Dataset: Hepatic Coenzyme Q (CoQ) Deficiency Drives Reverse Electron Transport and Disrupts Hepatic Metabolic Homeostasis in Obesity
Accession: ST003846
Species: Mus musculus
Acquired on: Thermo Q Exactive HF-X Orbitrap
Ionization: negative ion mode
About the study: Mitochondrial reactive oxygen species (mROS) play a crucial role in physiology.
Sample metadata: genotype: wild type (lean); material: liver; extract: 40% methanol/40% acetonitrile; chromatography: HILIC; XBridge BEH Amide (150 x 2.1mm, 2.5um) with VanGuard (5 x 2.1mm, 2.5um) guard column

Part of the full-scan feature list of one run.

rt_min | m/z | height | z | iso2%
9.84 | 338.067 | 1.4e4 | - | -
9.84 | 235.920 | 1.4e4 | - | -
9.89 | 314.894 | 2.3e4 | - | -
9.89 | 195.914 | 2.3e4 | - | -
9.89 | 414.479 | 1.4e4 | - | -
9.91 | 627.061 | 1.4e5 | 1 | 56
9.91 | 448.004 | 1.0e5 | 1 | -
9.91 | 336.028 | 9.0e4 | - | -
9.91 | 305.571 | 6.0e4 | - | -
9.91 | 333.527 | 5.9e4 | 1 | -
9.91 | 304.061 | 5.4e4 | - | -
9.91 | 676.054 | 5.3e4 | 1 | -
9.91 | 184.986 | 4.4e4 | - | -
9.91 | 321.993 | 3.7e4 | - | -
9.91 | 312.898 | 3.5e4 | - | -
9.91 | 306.067 | 3.2e4 | - | -
9.91 | 792.020 | 2.9e4 | - | -
9.91 | 319.044 | 2.9e4 | - | -
9.91 | 655.109 | 2.9e4 | - | -
9.91 | 202.946 | 2.4e4 | - | -
9.91 | 428.478 | 2.2e4 | - | -
9.91 | 237.916 | 2.2e4 | - | -
9.91 | 306.077 | 2.1e4 | - | -
9.91 | 523.990 | 2.1e4 | - | -
9.91 | 738.006 | 2.0e4 | - | -
9.91 | 398.509 | 1.9e4 | - | -
9.91 | 395.501 | 1.8e4 | - | -
9.91 | 260.071 | 1.8e4 | - | -
9.91 | 239.970 | 1.7e4 | - | -
9.91 | 372.865 | 1.7e4 | - | -
9.91 | 317.922 | 1.6e4 | - | -
9.91 | 315.927 | 1.5e4 | - | -
9.91 | 355.498 | 1.4e4 | - | -
9.93 | 205.833 | 1.6e5 | - | -
9.93 | 221.801 | 1.6e5 | - | -
9.93 | 269.889 | 1.6e5 | 1 | 89
9.93 | 236.916 | 1.4e5 | - | -
9.93 | 136.967 | 1.2e5 | - | -
9.93 | 138.860 | 1.1e5 | - | -
9.93 | 633.127 | 6.4e4 | 1 | -
9.93 | 138.965 | 6.0e4 | - | -
9.93 | 207.830 | 5.5e4 | - | -
9.93 | 334.026 | 5.4e4 | 2 | -
9.93 | 716.024 | 5.1e4 | 1 | 42
9.93 | 149.109 | 4.5e4 | - | -
9.93 | 181.917 | 4.3e4 | - | -
9.93 | 251.838 | 4.0e4 | - | -
9.93 | 273.886 | 3.4e4 | - | -
9.93 | 684.050 | 3.3e4 | 2 | -
9.93 | 417.487 | 3.1e4 | 1 | -
9.93 | 354.499 | 2.7e4 | - | -
9.93 | 270.856 | 2.6e4 | - | -
9.93 | 683.051 | 2.4e4 | - | -
9.93 | 366.991 | 2.2e4 | - | -
9.93 | 272.854 | 2.2e4 | - | -
9.93 | 135.929 | 2.0e4 | - | -
9.93 | 469.986 | 1.9e4 | - | -
9.93 | 469.479 | 1.8e4 | - | -
9.93 | 337.523 | 1.8e4 | - | -
9.93 | 770.033 | 1.7e4 | - | -
9.93 | 776.046 | 1.7e4 | - | -
9.93 | 157.872 | 1.7e4 | - | -
9.93 | 182.933 | 1.5e4 | - | -
9.93 | 530.007 | 1.5e4 | - | -
9.93 | 323.991 | 1.4e4 | - | -
9.93 | 396.500 | 1.4e4 | - | -
9.96 | 114.921 | 1.6e5 | - | -
9.96 | 179.919 | 8.4e4 | - | -
9.96 | 92.977 | 5.0e4 | - | -
9.96 | 175.953 | 2.6e4 | - | -
9.96 | 94.975 | 2.2e4 | - | -
9.96 | 425.470 | 1.7e4 | - | -
9.96 | 208.075 | 1.6e4 | - | -
9.96 | 694.544 | 1.5e4 | 1 | -
9.96 | 187.953 | 1.4e4 | - | -
9.98 | 333.029 | 1.3e5 | - | -
9.98 | 160.908 | 9.9e4 | - | -
9.98 | 667.065 | 9.2e4 | 1 | 48
9.98 | 178.816 | 4.9e4 | - | -
9.98 | 203.853 | 3.3e4 | - | -
9.98 | 214.798 | 3.2e4 | - | -
9.98 | 201.855 | 2.9e4 | - | -
9.98 | 689.047 | 2.0e4 | - | -
9.98 | 200.119 | 1.3e4 | - | -
10.00 | 116.899 | 8.6e4 | - | -
10.00 | 176.817 | 2.8e4 | - | -
10.02 | 116.900 | 1.2e5 | - | -
10.05 | 236.759 | 8.2e4 | - | -
10.05 | 122.985 | 3.8e4 | - | -
10.05 | 280.036 | 2.9e4 | - | -
10.05 | 182.059 | 2.7e4 | - | -
10.05 | 346.065 | 2.0e4 | - | -
10.05 | 238.757 | 1.5e4 | - | -
10.07 | 95.980 | 1.1e5 | - | -
10.07 | 159.887 | 6.6e4 | 1 | 33
10.07 | 181.917 | 3.8e4 | - | -
10.07 | 244.059 | 3.5e4 | - | -
10.07 | 227.794 | 2.3e4 | - | -
10.07 | 120.020 | 1.8e4 | - | -
10.07 | 278.001 | 1.7e4 | - | -
10.07 | 428.068 | 1.7e4 | - | -
10.07 | 324.083 | 1.7e4 | - | -
10.07 | 268.851 | 1.5e4 | - | -
10.09 | 204.971 | 1.1e5 | - | -
10.09 | 103.957 | 9.6e4 | - | -
10.09 | 341.026 | 9.4e4 | - | -
10.09 | 155.874 | 6.6e4 | - | -
10.09 | 118.897 | 4.0e4 | - | -
10.09 | 180.935 | 3.5e4 | - | -
10.09 | 604.070 | 3.3e4 | - | -
10.09 | 160.962 | 2.6e4 | - | -
10.09 | 378.981 | 2.6e4 | - | -
10.09 | 336.776 | 2.6e4 | - | -
10.09 | 281.004 | 2.1e4 | - | -
10.09 | 356.999 | 2.0e4 | - | -
10.09 | 242.965 | 1.7e4 | - | -
10.09 | 180.813 | 1.6e4 | - | -
10.11 | 114.920 | 9.9e4 | - | -
10.11 | 116.918 | 5.0e4 | - | -
10.11 | 289.115 | 5.0e4 | - | -
10.11 | 216.924 | 2.8e4 | - | -
10.11 | 333.530 | 2.2e4 | - | -
10.11 | 157.873 | 2.1e4 | - | -
10.11 | 294.765 | 1.6e4 | - | -
10.11 | 218.922 | 1.5e4 | - | -
10.11 | 157.916 | 1.4e4 | - | -
10.11 | 289.141 | 1.3e4 | - | -
10.13 | 178.984 | 3.0e4 | - | -
10.13 | 194.877 | 1.7e4 | - | -
10.13 | 197.093 | 1.4e4 | - | -
10.15 | 156.944 | 3.2e4 | - | -
10.18 | 212.800 | 3.2e4 | - | -
10.20 | 95.980 | 1.2e5 | - | -
10.20 | 179.038 | 7.8e4 | - | -
10.20 | 192.879 | 4.0e4 | - | -
10.20 | 336.062 | 2.9e4 | - | -
10.20 | 198.990 | 2.8e4 | - | -
10.20 | 216.796 | 1.9e4 | - | -
10.20 | 278.932 | 1.4e4 | - | -
10.22 | 103.957 | 1.0e5 | - | -
10.22 | 198.991 | 3.0e4 | - | -
10.22 | 156.944 | 2.7e4 | - | -
10.24 | 141.047 | 2.2e4 | - | -
10.34 | 194.059 | 2.1e4 | - | -
10.36 | 402.995 | 2.1e4 | - | -
10.46 | 158.910 | 9.0e4 | - | -
10.46 | 191.020 | 8.6e4 | - | -
10.48 | 143.916 | 1.5e5 | - | -
10.48 | 90.971 | 1.2e5 | - | -
10.48 | 181.917 | 2.4e4 | - | -
10.52 | 196.902 | 2.0e4 | - | -
10.57 | 349.054 | 3.5e4 | - | -
10.60 | 103.957 | 1.1e5 | - | -
10.60 | 273.883 | 2.2e4 | - | -
10.60 | 350.861 | 1.5e4 | - | -
10.63 | 326.074 | 3.2e4 | - | -
10.63 | 653.156 | 1.6e4 | - | -
10.67 | 387.117 | 2.8e4 | - | -
10.72 | 143.991 | 1.5e4 | - | -
10.74 | 140.986 | 2.8e4 | - | -
10.79 | 100.986 | 1.6e5 | - | -
10.79 | 368.977 | 2.9e4 | - | -
10.79 | 156.005 | 1.9e4 | - | -
10.81 | 356.103 | 2.0e4 | - | -
10.83 | 158.910 | 1.0e5 | - | -
10.86 | 96.976 | 1.6e5 | - | -
10.86 | 134.973 | 3.5e4 | - | -
10.86 | 156.944 | 2.6e4 | - | -
10.86 | 113.025 | 1.9e4 | - | -
10.86 | 328.879 | 1.6e4 | - | -
10.88 | 103.957 | 1.2e5 | - | -
10.88 | 82.030 | 1.0e5 | - | -
10.88 | 392.938 | 2.8e4 | - | -
10.91 | 246.981 | 1.5e5 | 1 | -
10.91 | 90.971 | 1.4e5 | - | -
10.91 | 95.980 | 1.3e5 | - | -
10.91 | 158.910 | 1.0e5 | - | -
10.91 | 328.984 | 5.0e4 | - | -
10.91 | 376.907 | 3.0e4 | - | -
10.91 | 141.048 | 2.4e4 | - | -
10.91 | 452.893 | 2.3e4 | - | -
10.91 | 101.981 | 1.8e4 | - | -
10.91 | 140.925 | 1.6e4 | - | -
10.91 | 286.916 | 1.6e4 | - | -
10.91 | 334.778 | 1.4e4 | - | -
10.93 | 162.960 | 1.5e5 | - | -
10.93 | 270.942 | 1.4e5 | - | -
10.93 | 176.984 | 1.1e5 | - | -
10.93 | 286.974 | 9.6e4 | - | -
10.93 | 142.996 | 8.5e4 | - | -
10.93 | 179.038 | 7.5e4 | - | -
10.93 | 352.946 | 5.6e4 | - | -
10.93 | 160.908 | 4.6e4 | - | -
10.93 | 238.877 | 3.3e4 | - | -
10.93 | 416.899 | 1.9e4 | - | -
10.93 | 410.882 | 1.7e4 | - | -
10.93 | 458.910 | 1.6e4 | - | -
10.93 | 80.012 | 1.4e4 | - | -
11.00 | 144.976 | 6.5e4 | - | -
11.05 | 247.049 | 1.4e4 | - | -
11.19 | 96.976 | 1.4e5 | - | -
11.19 | 181.917 | 2.4e4 | - | -
11.24 | 78.959 | 1.2e5 | - | -
11.24 | 87.045 | 6.1e4 | - | -
11.24 | 294.904 | 4.1e4 | - | -
11.24 | 334.896 | 2.4e4 | - | -
11.24 | 434.948 | 1.9e4 | - | -
11.26 | 188.939 | 1.0e5 | - | -
11.26 | 149.109 | 4.3e4 | - | -
11.26 | 742.069 | 4.1e4 | 1 | -
11.33 | 95.980 | 1.2e5 | - | -
11.33 | 82.030 | 1.0e5 | - | -
11.33 | 156.944 | 3.0e4 | - | -
11.38 | 178.985 | 1.5e4 | - | -
11.43 | 228.932 | 1.0e5 | - | -
11.43 | 114.902 | 9.7e4 | - | -
11.43 | 310.935 | 8.0e4 | - | -
11.43 | 204.913 | 2.4e4 | - | -
11.43 | 140.987 | 2.2e4 | - | -
11.43 | 181.917 | 2.1e4 | - | -
11.45 | 212.835 | 2.4e4 | - | -
11.45 | 271.999 | 2.1e4 | - | -
11.45 | 222.915 | 1.9e4 | - | -
11.50 | 103.957 | 1.4e5 | - | -
11.50 | 134.866 | 9.8e4 | - | -
11.50 | 87.045 | 6.8e4 | - | -
11.50 | 386.921 | 4.0e4 | - | -
11.50 | 236.879 | 3.6e4 | - | -
11.55 | 505.988 | 1.9e4 | - | -
11.55 | 220.945 | 1.8e4 | - | -
11.58 | 146.966 | 6.5e4 | - | -
11.60 | 146.908 | 2.7e4 | - | -
11.69 | 82.030 | 9.8e4 | - | -
11.69 | 156.944 | 3.2e4 | - | -
11.69 | 141.048 | 2.0e4 | - | -
11.69 | 423.030 | 1.4e4 | - | -
11.72 | 156.999 | 1.7e4 | - | -
11.74 | 254.961 | 3.2e4 | - | -
11.74 | 214.833 | 2.6e4 | - | -
11.74 | 140.987 | 2.2e4 | - | -
11.74 | 182.013 | 1.4e4 | - | -
11.76 | 100.986 | 1.4e5 | - | -
11.76 | 95.980 | 1.3e5 | - | -
11.76 | 158.910 | 9.4e4 | - | -
11.76 | 179.038 | 7.1e4 | - | -
11.76 | 270.003 | 6.0e4 | - | -
11.76 | 115.077 | 5.0e4 | - | -
11.76 | 182.989 | 2.9e4 | - | -
11.79 | 96.976 | 1.6e5 | - | -
11.89 | 181.917 | 2.1e4 | - | -
11.91 | 201.020 | 1.6e4 | - | -
12.06 | 134.866 | 9.3e4 | - | -
12.08 | 100.986 | 1.3e5 | - | -
12.08 | 179.038 | 6.5e4 | - | -
12.25 | 149.945 | 9.5e4 | - | -
12.25 | 116.973 | 1.8e4 | - | -
12.25 | 94.997 | 1.3e4 | - | -
12.36 | 140.986 | 2.2e4 | - | -
12.39 | 78.959 | 7.7e4 | - | -
12.48 | 96.976 | 1.5e5 | - | -
12.48 | 158.910 | 8.9e4 | - | -
12.53 | 179.038 | 6.0e4 | - | -
12.56 | 410.987 | 1.7e4 | - | -
12.58 | 171.075 | 2.5e4 | - | -
12.60 | 213.086 | 1.1e5 | 1 | -
12.60 | 158.910 | 9.8e4 | - | -
12.60 | 198.991 | 1.9e4 | - | -
12.60 | 157.872 | 1.4e4 | - | -
12.65 | 263.013 | 3.1e4 | - | -
12.65 | 140.987 | 2.3e4 | - | -
12.65 | 140.925 | 2.0e4 | - | -
12.65 | 173.082 | 1.6e4 | - | -
12.67 | 421.002 | 3.6e4 | - | -
12.67 | 178.843 | 1.7e4 | - | -
12.67 | 141.109 | 1.7e4 | - | -
12.67 | 462.907 | 1.4e4 | - | -
12.69 | 100.986 | 1.0e5 | - | -
12.69 | 444.963 | 3.3e4 | - | -
12.69 | 251.961 | 2.3e4 | - | -
12.69 | 332.982 | 2.3e4 | - | -
12.69 | 463.012 | 2.2e4 | - | -
12.69 | 236.971 | 1.9e4 | - | -
12.69 | 504.918 | 1.5e4 | - | -
12.71 | 192.955 | 1.9e4 | - | -
12.71 | 468.924 | 1.8e4 | - | -
12.74 | 141.048 | 2.1e4 | - | -
12.76 | 290.971 | 2.1e4 | - | -
12.76 | 480.957 | 1.6e4 | - | -
12.78 | 180.957 | 1.5e5 | - | -
12.78 | 134.866 | 1.3e5 | - | -
12.78 | 78.959 | 8.3e4 | - | -
12.78 | 82.030 | 8.2e4 | - | -
12.78 | 381.009 | 7.8e4 | 1 | -
12.78 | 131.035 | 6.9e4 | - | -
12.78 | 117.019 | 6.8e4 | - | -
12.78 | 87.045 | 6.3e4 | - | -
12.78 | 362.960 | 6.3e4 | - | -
12.78 | 404.970 | 5.6e4 | - | -
12.78 | 428.932 | 3.6e4 | - | -
12.78 | 305.023 | 3.4e4 | - | -
12.78 | 486.974 | 3.0e4 | - | -
12.78 | 374.992 | 2.9e4 | - | -
12.78 | 422.915 | 2.4e4 | - | -
12.78 | 345.016 | 2.4e4 | - | -
12.78 | 414.985 | 2.2e4 | - | -
12.78 | 398.954 | 2.1e4 | - | -
12.78 | 456.995 | 2.1e4 | - | -
12.78 | 283.029 | 1.6e4 | - | -
12.78 | 562.960 | 1.4e4 | - | -
12.80 | 178.986 | 2.0e4 | - | -
12.83 | 158.910 | 1.2e5 | - | -
12.83 | 114.902 | 9.6e4 | - | -
12.83 | 178.903 | 2.5e4 | - | -
12.83 | 438.946 | 2.2e4 | - | -
12.83 | 510.935 | 2.1e4 | - | -
12.83 | 173.105 | 2.0e4 | - | -
12.83 | 100.010 | 1.4e4 | - | -
12.85 | 160.908 | 4.9e4 | - | -
12.87 | 296.937 | 7.1e4 | - | -
12.87 | 294.942 | 6.7e4 | - | -
12.87 | 240.908 | 6.5e4 | - | -
12.87 | 180.941 | 6.3e4 | - | -
12.87 | 156.943 | 4.7e4 | - | -
12.87 | 237.916 | 4.4e4 | - | -
12.87 | 314.894 | 4.3e4 | 1 | 78
12.87 | 239.911 | 4.0e4 | - | -
12.87 | 177.949 | 3.7e4 | - | -
12.87 | 200.986 | 3.6e4 | - | -
12.87 | 260.952 | 3.4e4 | - | -
12.87 | 318.885 | 3.0e4 | - | -
12.87 | 179.945 | 2.6e4 | - | -
12.87 | 158.939 | 2.3e4 | - | -
12.87 | 103.004 | 2.1e4 | - | -
12.87 | 298.933 | 1.9e4 | - | -
12.87 | 258.918 | 1.6e4 | - | -
12.87 | 374.861 | 1.6e4 | - | -
12.87 | 258.957 | 1.5e4 | - | -
12.90 | 312.898 | 6.4e4 | - | -
12.90 | 158.993 | 3.7e4 | - | -
12.90 | 156.997 | 3.7e4 | - | -
12.90 | 100.968 | 3.5e4 | - | -
12.90 | 198.990 | 2.7e4 | - | -
12.90 | 235.920 | 2.7e4 | - | -
12.90 | 175.953 | 2.7e4 | - | -
12.90 | 294.887 | 2.1e4 | - | -
12.90 | 639.100 | 2.0e4 | - | -
12.90 | 296.883 | 2.0e4 | - | -
12.92 | 240.871 | 1.0e5 | - | -
12.92 | 238.870 | 7.5e4 | - | -
12.92 | 237.871 | 6.8e4 | - | -
12.92 | 234.872 | 6.4e4 | - | -
12.92 | 242.873 | 4.3e4 | - | -
12.92 | 236.871 | 4.2e4 | - | -
12.92 | 239.872 | 3.5e4 | - | -
12.92 | 162.894 | 3.4e4 | - | -
12.92 | 160.893 | 2.4e4 | - | -
12.92 | 159.894 | 1.7e4 | - | -
12.92 | 156.895 | 1.7e4 | - | -
12.92 | 164.896 | 1.4e4 | - | -
12.97 | 276.941 | 2.4e4 | - | -
12.97 | 200.945 | 1.9e4 | - | -
12.97 | 118.942 | 1.9e4 | - | -
12.97 | 173.000 | 1.4e4 | - | -
12.99 | 274.879 | 4.7e4 | - | -
12.99 | 273.891 | 4.1e4 | - | -
12.99 | 176.895 | 3.0e4 | - | -
12.99 | 144.916 | 2.8e4 | - | -
12.99 | 358.944 | 2.2e4 | - | -
12.99 | 177.903 | 1.5e4 | - | -
12.99 | 364.961 | 1.3e4 | - | -
13.02 | 236.953 | 1.7e5 | - | -
13.02 | 99.926 | 1.5e5 | - | -
13.02 | 273.883 | 1.2e5 | 1 | 9
13.02 | 350.861 | 7.4e4 | 1 | 40
13.02 | 196.902 | 7.3e4 | - | -
13.02 | 118.927 | 5.6e4 | - | -
13.02 | 196.904 | 3.7e4 | - | -
13.02 | 255.880 | 3.4e4 | - | -
13.02 | 314.930 | 3.4e4 | - | -
13.02 | 270.889 | 2.3e4 | - | -
13.02 | 426.022 | 2.2e4 | - | -
13.02 | 237.953 | 2.0e4 | - | -
13.02 | 535.084 | 1.9e4 | 2 | -
13.02 | 134.895 | 1.5e4 | - | -
13.02 | 100.926 | 1.4e4 | - | -
13.02 | 141.921 | 1.4e4 | - | -
13.04 | 114.934 | 1.1e5 | - | -
13.04 | 174.947 | 2.8e4 | - | -
13.09 | 155.947 | 8.7e4 | - | -
13.23 | 304.188 | 4.8e4 | - | -
13.23 | 230.151 | 2.3e4 | - | -
13.26 | 156.944 | 4.4e4 | - | -
13.31 | 158.910 | 8.4e4 | - | -
13.31 | 146.966 | 4.0e4 | - | -
13.38 | 254.961 | 4.5e4 | - | -
13.38 | 172.833 | 1.4e4 | - | -
13.40 | 94.997 | 1.5e4 | - | -
13.44 | 96.977 | 1.1e5 | - | -
13.44 | 319.064 | 2.8e4 | - | -
13.44 | 212.835 | 2.4e4 | - | -
